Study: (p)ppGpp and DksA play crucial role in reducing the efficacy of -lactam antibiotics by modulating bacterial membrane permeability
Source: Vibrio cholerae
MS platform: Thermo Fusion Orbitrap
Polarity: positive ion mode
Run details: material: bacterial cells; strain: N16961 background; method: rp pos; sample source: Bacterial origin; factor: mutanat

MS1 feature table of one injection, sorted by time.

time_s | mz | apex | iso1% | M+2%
659 | 792.5756 | 9.1e3 | - | -
659 | 273.2425 | 8.3e3 | - | -
660 | 407.3370 | 4.2e4 | - | -
660 | 450.3190 | 4.1e4 | - | -
660 | 380.3370 | 4.0e4 | - | -
660 | 712.5119 | 3.6e4 | 37 | 74
660 | 610.5402 | 3.5e4 | 44 | -
660 | 186.0042 | 2.8e4 | - | -
660 | 584.5254 | 2.2e4 | 44 | -
660 | 281.2476 | 2.0e4 | - | -
660 | 694.4788 | 2.0e4 | - | -
660 | 168.9801 | 2.0e4 | - | -
660 | 737.4996 | 1.9e4 | - | -
660 | 671.4946 | 1.7e4 | - | -
660 | 752.5210 | 1.6e4 | - | -
660 | 588.5017 | 1.5e4 | - | -
660 | 257.1901 | 1.4e4 | - | -
660 | 289.2162 | 1.2e4 | - | -
660 | 772.5175 | 1.0e4 | - | -
662 | 583.4418 | 3.6e4 | - | -
662 | 376.1742 | 3.1e4 | - | -
662 | 627.4674 | 2.5e4 | - | -
662 | 339.2895 | 2.2e4 | - | -
662 | 551.5039 | 1.3e4 | - | -
664 | 642.6033 | 3.5e4 | - | -
664 | 589.4806 | 2.4e4 | - | -
664 | 551.8709 | 1.8e4 | - | -
664 | 589.5189 | 1.4e4 | - | -
664 | 271.2057 | 1.1e4 | - | -
664 | 605.5500 | 1.0e4 | - | -
664 | 392.2874 | 7.5e3 | - | -
666 | 352.3212 | 4.0e4 | - | -
666 | 615.4961 | 4.0e4 | 43 | -
666 | 695.4855 | 3.7e4 | 43 | -
666 | 235.2057 | 2.9e4 | - | -
666 | 535.8960 | 1.8e4 | - | -
666 | 560.4705 | 1.7e4 | - | -
666 | 553.3685 | 1.5e4 | - | -
666 | 524.5396 | 1.4e4 | - | -
666 | 736.8419 | 1.2e4 | - | -
666 | 255.0587 | 1.0e4 | - | -
666 | 393.2978 | 8.0e3 | - | -
667 | 321.3153 | 3.1e4 | - | -
667 | 383.3998 | 2.3e4 | - | -
667 | 648.4687 | 1.5e4 | - | -
667 | 94.0652 | 1.2e4 | - | -
667 | 587.4654 | 1.2e4 | - | -
667 | 289.2738 | 1.1e4 | - | -
667 | 447.3463 | 1.0e4 | - | -
667 | 593.5142 | 1.0e4 | - | -
667 | 372.2932 | 8.3e3 | - | -
669 | 680.4870 | 3.8e4 | - | -
669 | 319.2844 | 3.8e4 | - | -
669 | 336.3109 | 2.6e4 | - | -
669 | 737.5169 | 1.6e4 | - | -
669 | 528.4989 | 1.2e4 | - | -
669 | 508.5817 | 1.1e4 | - | -
669 | 356.2352 | 9.8e3 | - | -
669 | 371.7089 | 9.6e3 | - | -
671 | 247.2057 | 3.5e4 | - | -
671 | 273.2213 | 1.5e4 | - | -
671 | 690.2868 | 1.4e4 | - | -
671 | 378.2402 | 1.4e4 | - | -
671 | 734.5323 | 8.4e3 | - | -
673 | 522.3559 | 2.2e4 | - | -
673 | 89.0598 | 6.3e3 | - | -
675 | 283.2031 | 2.3e4 | - | -
675 | 690.7371 | 2.1e4 | - | -
675 | 652.4546 | 1.8e4 | - | -
675 | 691.6800 | 7.9e3 | - | -
675 | 141.9586 | 7.7e3 | - | -
675 | 277.1799 | 6.0e3 | - | -
676 | 790.4308 | 1.3e4 | - | -
676 | 522.5970 | 8.1e3 | - | -
676 | 372.3190 | 6.3e3 | - | -
678 | 717.9670 | 3.5e4 | - | -
678 | 707.4914 | 3.1e4 | 42 | -
678 | 449.2665 | 3.0e4 | - | -
678 | 584.4367 | 2.9e4 | - | -
678 | 678.4716 | 2.3e4 | 40 | -
678 | 545.3657 | 1.8e4 | - | -
678 | 751.5181 | 1.8e4 | - | -
678 | 480.5502 | 1.3e4 | - | -
678 | 758.4798 | 1.0e4 | - | -
678 | 374.2187 | 8.9e3 | - | -
678 | 372.2182 | 8.1e3 | - | -
678 | 385.1785 | 5.9e3 | - | -
680 | 701.9931 | 4.4e4 | 64 | -
680 | 387.3470 | 4.3e4 | - | -
680 | 496.3845 | 4.0e4 | - | -
680 | 597.4576 | 4.0e4 | - | -
680 | 702.5345 | 3.8e4 | 38 | -
680 | 457.3136 | 3.1e4 | - | -
680 | 540.4110 | 3.0e4 | - | -
680 | 452.3582 | 2.9e4 | - | -
680 | 355.2817 | 2.8e4 | - | -
680 | 501.3396 | 2.7e4 | - | -
680 | 641.4822 | 2.2e4 | - | -
680 | 357.7454 | 1.9e4 | - | -
680 | 363.1964 | 1.4e4 | - | -
680 | 369.3364 | 1.2e4 | - | -
680 | 685.5088 | 1.2e4 | - | -
680 | 790.5862 | 1.1e4 | - | -
680 | 371.7192 | 7.9e3 | - | -
682 | 291.1955 | 3.9e4 | - | -
682 | 413.2875 | 3.5e4 | - | -
682 | 685.7114 | 3.4e4 | - | -
682 | 695.3532 | 3.3e4 | - | -
682 | 408.3319 | 2.8e4 | - | -
682 | 179.0702 | 2.3e4 | - | -
682 | 299.2008 | 1.6e4 | - | -
682 | 686.7039 | 1.5e4 | - | -
682 | 696.3663 | 1.4e4 | - | -
682 | 333.3000 | 1.3e4 | - | -
682 | 366.2353 | 9.4e3 | - | -
682 | 283.1752 | 7.1e3 | - | -
683 | 690.7260 | 2.8e4 | 44 | -
683 | 690.2934 | 1.9e4 | - | -
683 | 498.4882 | 1.8e4 | - | -
683 | 356.3159 | 1.6e4 | - | -
683 | 357.7404 | 1.6e4 | - | -
683 | 718.9678 | 1.5e4 | - | -
683 | 708.9736 | 1.4e4 | - | -
683 | 728.4648 | 1.4e4 | - | -
683 | 172.7505 | 1.3e4 | - | -
683 | 706.4996 | 1.2e4 | - | -
683 | 410.4720 | 1.1e4 | - | -
683 | 374.7148 | 1.0e4 | - | -
683 | 763.5941 | 9.4e3 | - | -
683 | 689.4075 | 7.6e3 | - | -
683 | 795.5463 | 7.6e3 | - | -
683 | 716.9628 | 7.5e3 | - | -
683 | 172.7530 | 7.0e3 | - | -
683 | 744.4258 | 6.2e3 | - | -
683 | 130.9630 | 6.2e3 | - | -
685 | 378.3347 | 2.8e4 | - | -
685 | 749.5175 | 1.1e4 | - | -
685 | 691.2827 | 1.1e4 | - | -
685 | 156.2740 | 1.0e4 | - | -
685 | 121.0165 | 7.2e3 | - | -
687 | 675.4218 | 1.5e4 | - | -
687 | 434.3240 | 1.1e4 | - | -
687 | 568.7306 | 1.1e4 | - | -
687 | 689.3941 | 9.9e3 | - | -
687 | 270.2792 | 8.7e3 | - | -
687 | 311.2576 | 8.4e3 | - | -
687 | 273.2424 | 5.9e3 | - | -
689 | 405.3211 | 3.9e4 | - | -
689 | 275.2370 | 2.2e4 | - | -
689 | 368.4251 | 2.0e4 | - | -
689 | 467.2441 | 1.3e4 | - | -
689 | 342.7263 | 1.1e4 | - | -
689 | 729.4674 | 7.5e3 | - | -
689 | 404.2393 | 5.8e3 | - | -
691 | 427.2516 | 1.8e4 | - | -
691 | 366.7271 | 1.5e4 | 63 | -
691 | 537.8780 | 1.1e4 | - | -
691 | 105.0397 | 9.3e3 | - | -
691 | 581.9040 | 9.1e3 | - | -
691 | 285.2214 | 9.0e3 | - | -
692 | 475.2820 | 3.2e4 | - | -
692 | 549.2500 | 2.0e4 | - | -
692 | 695.4632 | 1.9e4 | 68 | -
692 | 774.4575 | 1.7e4 | 42 | -
692 | 673.4810 | 1.1e4 | - | -
692 | 175.9852 | 7.9e3 | - | -
694 | 684.4584 | 3.4e4 | 43 | -
694 | 152.9693 | 2.1e4 | - | -
694 | 715.0006 | 2.0e4 | 84 | -
694 | 708.4727 | 1.9e4 | - | -
694 | 472.8352 | 1.7e4 | - | -
694 | 565.5669 | 1.4e4 | - | -
694 | 724.9759 | 1.2e4 | 81 | -
694 | 447.3467 | 1.1e4 | - | -
694 | 285.1911 | 1.0e4 | - | -
694 | 695.4851 | 9.5e3 | - | -
694 | 205.1951 | 7.7e3 | - | -
694 | 149.0025 | 7.0e3 | - | -
696 | 732.5546 | 4.3e4 | 58 | -
696 | 702.5067 | 2.3e4 | 44 | -
696 | 737.9845 | 2.1e4 | - | -
696 | 379.2483 | 2.1e4 | - | -
696 | 741.5235 | 2.0e4 | - | -
696 | 715.4520 | 1.9e4 | - | -
696 | 704.4861 | 1.8e4 | 47 | -
696 | 730.4748 | 1.6e4 | - | -
696 | 267.0327 | 1.4e4 | - | -
696 | 774.5275 | 1.3e4 | - | -
696 | 603.5346 | 9.2e3 | - | -
696 | 640.6243 | 8.0e3 | - | -
696 | 760.4530 | 7.9e3 | - | -
698 | 547.4585 | 3.2e4 | - | -
698 | 685.4353 | 2.8e4 | - | -
698 | 530.4318 | 1.8e4 | - | -
698 | 615.4958 | 1.6e4 | - | -
698 | 341.3052 | 7.8e3 | - | -
699 | 245.0508 | 1.4e4 | - | -
699 | 257.1900 | 9.5e3 | - | -
701 | 419.2295 | 4.0e4 | - | -
701 | 376.3418 | 3.6e4 | - | -
701 | 435.2051 | 3.5e4 | - | -
701 | 887.6264 | 3.4e4 | 129 | -
701 | 149.0232 | 2.7e4 | - | -
701 | 710.5042 | 2.6e4 | - | -
701 | 477.3703 | 2.5e4 | - | -
701 | 341.2685 | 2.4e4 | - | -
701 | 711.4533 | 2.2e4 | - | -
701 | 721.6459 | 2.2e4 | - | -
701 | 466.3506 | 2.2e4 | - | -
701 | 493.2509 | 2.1e4 | - | -
701 | 749.5335 | 2.1e4 | - | -
701 | 903.1227 | 1.9e4 | - | -
701 | 916.6348 | 1.8e4 | - | -
701 | 693.4697 | 1.4e4 | - | -
701 | 382.3319 | 1.4e4 | - | -
701 | 443.1991 | 1.3e4 | - | -
701 | 97.1013 | 1.2e4 | - | -
701 | 716.2832 | 1.1e4 | - | -
701 | 605.5507 | 8.5e3 | - | -
703 | 723.5107 | 3.0e4 | - | -
703 | 441.2004 | 2.9e4 | - | -
703 | 550.8631 | 2.6e4 | 75 | -
703 | 430.2013 | 2.4e4 | - | -
703 | 421.2536 | 2.2e4 | - | -
703 | 429.2401 | 2.2e4 | - | -
703 | 411.2252 | 1.9e4 | - | -
703 | 421.3289 | 1.3e4 | - | -
703 | 404.3139 | 1.3e4 | - | -
703 | 648.4686 | 1.0e4 | - | -
705 | 287.2369 | 2.3e4 | - | -
706 | 584.4733 | 3.6e4 | - | -
706 | 556.5299 | 2.8e4 | 38 | -
706 | 628.4994 | 2.5e4 | - | -
706 | 270.2792 | 2.1e4 | - | -
706 | 672.5261 | 1.5e4 | - | -
706 | 130.9636 | 1.1e4 | - | -
706 | 340.3573 | 1.1e4 | - | -
708 | 413.3238 | 4.1e4 | - | -
708 | 378.7468 | 4.0e4 | 72 | -
708 | 452.3947 | 3.7e4 | - | -
708 | 485.8429 | 3.5e4 | 52 | -
708 | 545.4025 | 3.3e4 | - | -
708 | 408.3684 | 3.0e4 | - | -
708 | 589.4288 | 2.6e4 | - | -
708 | 727.5076 | 2.5e4 | 103 | -
708 | 479.3943 | 2.3e4 | - | -
708 | 379.7348 | 2.2e4 | 32 | -
708 | 416.7455 | 2.2e4 | - | -
708 | 391.3419 | 2.1e4 | - | -
708 | 523.4204 | 1.8e4 | - | -
708 | 633.4551 | 1.6e4 | - | -
708 | 567.4468 | 1.4e4 | - | -
708 | 645.4496 | 1.3e4 | - | -
708 | 741.5234 | 1.1e4 | - | -
708 | 743.9831 | 1.1e4 | - | -
708 | 677.4807 | 1.1e4 | - | -
710 | 754.4791 | 3.6e4 | 43 | -
710 | 737.9847 | 2.5e4 | 45 | -
710 | 647.4646 | 2.5e4 | - | -
710 | 750.9930 | 2.1e4 | - | -
710 | 419.7146 | 2.0e4 | - | -
710 | 435.3681 | 1.9e4 | - | -
710 | 710.4731 | 1.7e4 | - | -
710 | 369.2976 | 1.7e4 | - | -
710 | 774.4583 | 1.6e4 | - | -
710 | 784.4977 | 1.5e4 | 63 | -
710 | 745.4897 | 1.2e4 | - | -
710 | 734.4705 | 1.2e4 | - | -
710 | 257.1360 | 9.9e3 | - | -
710 | 388.3423 | 9.7e3 | - | -
710 | 709.4804 | 9.7e3 | - | -
710 | 669.4468 | 9.2e3 | - | -
710 | 372.7168 | 8.4e3 | - | -
710 | 214.1131 | 6.8e3 | - | -
712 | 790.4464 | 3.1e4 | 59 | -
712 | 817.4666 | 1.8e4 | - | -
712 | 134.9587 | 1.8e4 | - | -
712 | 765.4656 | 1.5e4 | - | -
712 | 370.7482 | 1.2e4 | - | -
712 | 791.4812 | 1.2e4 | - | -
712 | 812.4282 | 1.1e4 | - | -
712 | 822.4568 | 1.0e4 | - | -
712 | 154.9647 | 9.4e3 | - | -
712 | 414.7001 | 9.3e3 | - | -
712 | 816.4473 | 9.2e3 | - | -
714 | 301.1326 | 1.3e4 | - | -
714 | 805.4536 | 1.2e4 | - | -
714 | 757.4317 | 1.1e4 | - | -
714 | 415.1827 | 1.0e4 | - | -
714 | 824.4421 | 1.0e4 | - | -
714 | 219.0540 | 9.9e3 | - | -
714 | 233.0768 | 9.7e3 | - | -
714 | 335.1652 | 9.2e3 | - | -
714 | 175.9852 | 8.1e3 | - | -
715 | 103.9782 | 4.0e4 | - | -
715 | 135.0322 | 3.4e4 | - | -
715 | 144.9809 | 1.7e4 | - | -
715 | 103.0068 | 1.7e4 | - | -
715 | 330.3367 | 1.2e4 | - | -
715 | 199.0941 | 1.2e4 | - | -
715 | 478.3681 | 9.5e3 | - | -
715 | 452.2772 | 9.2e3 | - | -
715 | 131.9614 | 8.9e3 | - | -
715 | 371.1629 | 7.4e3 | - | -
715 | 420.2164 | 7.4e3 | - | -
715 | 202.0331 | 6.3e3 | - | -
717 | 162.9736 | 3.6e4 | - | -
717 | 393.2975 | 3.0e4 | - | -
717 | 120.9788 | 2.8e4 | - | -
717 | 177.0070 | 2.4e4 | - | -
717 | 285.1911 | 2.1e4 | - | -
717 | 168.9803 | 2.0e4 | - | -
717 | 234.0972 | 1.7e4 | - | -
717 | 180.9842 | 1.5e4 | - | -
717 | 167.0227 | 1.5e4 | - | -
717 | 105.0398 | 1.3e4 | - | -
717 | 357.1471 | 1.1e4 | - | -
717 | 317.1273 | 1.0e4 | - | -
717 | 166.0023 | 7.9e3 | - | -
717 | 524.3711 | 7.3e3 | - | -
717 | 136.9542 | 6.5e3 | - | -
717 | 207.0628 | 6.4e3 | - | -
719 | 148.9758 | 4.3e4 | - | -
719 | 301.1411 | 4.2e4 | - | -
719 | 151.0452 | 1.5e4 | - | -
719 | 136.0044 | 1.4e4 | - | -
719 | 121.0174 | 1.2e4 | - | -
719 | 206.1023 | 1.1e4 | - | -
719 | 194.9998 | 1.0e4 | - | -
719 | 107.0017 | 6.4e3 | - | -
721 | 172.9787 | 3.8e4 | - | -
721 | 142.9494 | 3.8e4 | - | -
721 | 255.0588 | 3.2e4 | - | -
721 | 125.9863 | 3.2e4 | - | -
721 | 70.9806 | 2.6e4 | - | -
721 | 359.2106 | 2.4e4 | - | -
721 | 138.9894 | 1.4e4 | - | -
721 | 437.1937 | 1.4e4 | - | -
721 | 345.1949 | 1.4e4 | - | -
721 | 277.0959 | 1.3e4 | - | -
721 | 88.9527 | 1.1e4 | - | -
721 | 319.1418 | 8.3e3 | - | -
721 | 246.9438 | 8.2e3 | - | -
721 | 137.0296 | 7.7e3 | - | -
721 | 247.0854 | 6.9e3 | - | -
721 | 163.9876 | 6.1e3 | - | -
721 | 120.0268 | 5.8e3 | - | -
722 | 185.1148 | 4.3e4 | - | -
722 | 88.9911 | 3.0e4 | - | -
722 | 158.9630 | 2.7e4 | - | -
722 | 176.9744 | 1.8e4 | - | -
722 | 153.0071 | 1.8e4 | - | -
722 | 71.9520 | 1.5e4 | - | -
722 | 153.0051 | 1.3e4 | - | -
722 | 167.1066 | 1.2e4 | - | -
722 | 143.9969 | 1.2e4 | - | -
722 | 197.0178 | 8.9e3 | - | -
722 | 121.9887 | 8.6e3 | - | -
722 | 271.0327 | 8.1e3 | - | -
722 | 131.0016 | 7.7e3 | - | -
722 | 212.0529 | 6.2e3 | - | -
722 | 216.1288 | 5.5e3 | - | -
722 | 142.9184 | 5.3e3 | - | -
724 | 117.9893 | 2.9e4 | - | -
724 | 174.9756 | 2.8e4 | - | -
724 | 144.9482 | 2.6e4 | - | -
724 | 240.1651 | 1.7e4 | - | -
724 | 162.9588 | 1.1e4 | - | -
724 | 181.0020 | 1.0e4 | - | -
724 | 256.0792 | 1.0e4 | - | -
724 | 398.2417 | 1.0e4 | - | -
724 | 141.0908 | 9.9e3 | - | -
724 | 302.1444 | 8.9e3 | - | -
724 | 175.0359 | 8.5e3 | - | -
724 | 197.1148 | 8.1e3 | - | -
724 | 252.9612 | 7.2e3 | - | -
724 | 152.9472 | 6.6e3 | - | -
726 | 134.0355 | 3.2e4 | - | -
726 | 157.0836 | 2.7e4 | - | -
726 | 160.9600 | 1.7e4 | - | -
726 | 120.0198 | 1.5e4 | - | -
726 | 256.1600 | 1.4e4 | - | -
726 | 158.0125 | 1.4e4 | - | -
726 | 140.0319 | 1.4e4 | - | -
726 | 376.2595 | 1.4e4 | - | -
726 | 80.9480 | 1.1e4 | - | -
726 | 241.2050 | 8.4e3 | - | -
726 | 118.9903 | 7.8e3 | - | -
726 | 165.0889 | 5.9e3 | - | -
726 | 263.9341 | 5.4e3 | - | -
726 | 250.2013 | 4.8e3 | - | -
728 | 325.1777 | 8.6e3 | - | -
728 | 311.2557 | 7.6e3 | - | -
728 | 277.2139 | 5.2e3 | - | -
728 | 117.1023 | 4.8e3 | - | -
730 | 441.2977 | 4.2e4 | 28 | -
730 | 123.0033 | 2.7e4 | - | -
730 | 255.1721 | 2.5e4 | - | -
730 | 299.1984 | 1.7e4 | - | -
730 | 137.0767 | 5.3e3 | - | -
